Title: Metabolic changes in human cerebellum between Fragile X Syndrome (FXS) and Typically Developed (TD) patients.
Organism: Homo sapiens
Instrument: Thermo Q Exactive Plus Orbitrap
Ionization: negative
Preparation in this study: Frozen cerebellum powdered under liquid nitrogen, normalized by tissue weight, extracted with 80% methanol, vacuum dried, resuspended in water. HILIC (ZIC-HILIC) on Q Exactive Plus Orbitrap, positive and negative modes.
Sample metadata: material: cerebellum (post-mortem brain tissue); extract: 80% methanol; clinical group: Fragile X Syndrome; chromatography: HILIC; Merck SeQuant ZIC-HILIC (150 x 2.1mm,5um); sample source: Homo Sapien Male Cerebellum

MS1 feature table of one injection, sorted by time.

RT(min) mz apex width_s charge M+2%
1.94 151.050 3.9e4 16 - -
1.94 162.078 3.9e4 7 - -
1.94 761.519 3.8e4 10 - -
1.94 176.082 3.7e4 9 - -
1.94 158.035 3.6e4 6 - -
1.94 242.105 3.6e4 9 - -
1.94 151.039 3.1e4 19 - -
1.94 295.137 2.8e4 9 - -
1.94 297.047 2.8e4 13 - -
1.94 127.050 2.5e4 16 - -
1.94 152.071 2.4e4 19 - -
1.94 226.109 2.4e4 15 - -
1.94 122.024 2.4e4 22 - -
1.94 240.089 2.3e4 3 - -
1.94 110.043 2.2e4 9 - -
1.94 253.084 2.1e4 4 - -
1.94 137.939 1.9e4 12 - -
1.95 282.252 5.1e4 16 - -
1.95 315.075 2.4e4 10 - -
1.97 223.028 7.2e4 18 - -
1.97 269.131 4.5e4 6 - -
1.97 225.186 2.6e4 10 - -
1.97 299.259 2.4e4 13 - -
1.97 295.228 2.1e4 12 - -
1.97 248.080 9.5e4 7 2 -
1.97 492.181 2.9e4 7 1 -
1.97 373.045 2.9e4 10 - -
1.99 213.186 1.5e5 12 1 -
1.99 271.228 2.6e4 15 - -
1.99 99.044 2.2e4 6 - -
1.99 137.923 2.1e4 35 - -
2.00 293.177 1.6e5 16 1 -
2.00 236.096 7.7e4 7 - -
2.00 437.241 5.5e4 9 1 -
2.02 237.089 4.5e4 8 - -
2.02 200.173 3.9e4 13 - -
2.02 240.059 3.8e4 15 - -
2.02 241.057 3.1e4 16 - -
2.02 241.072 2.9e4 10 - -
2.02 143.034 2.8e4 23 - -
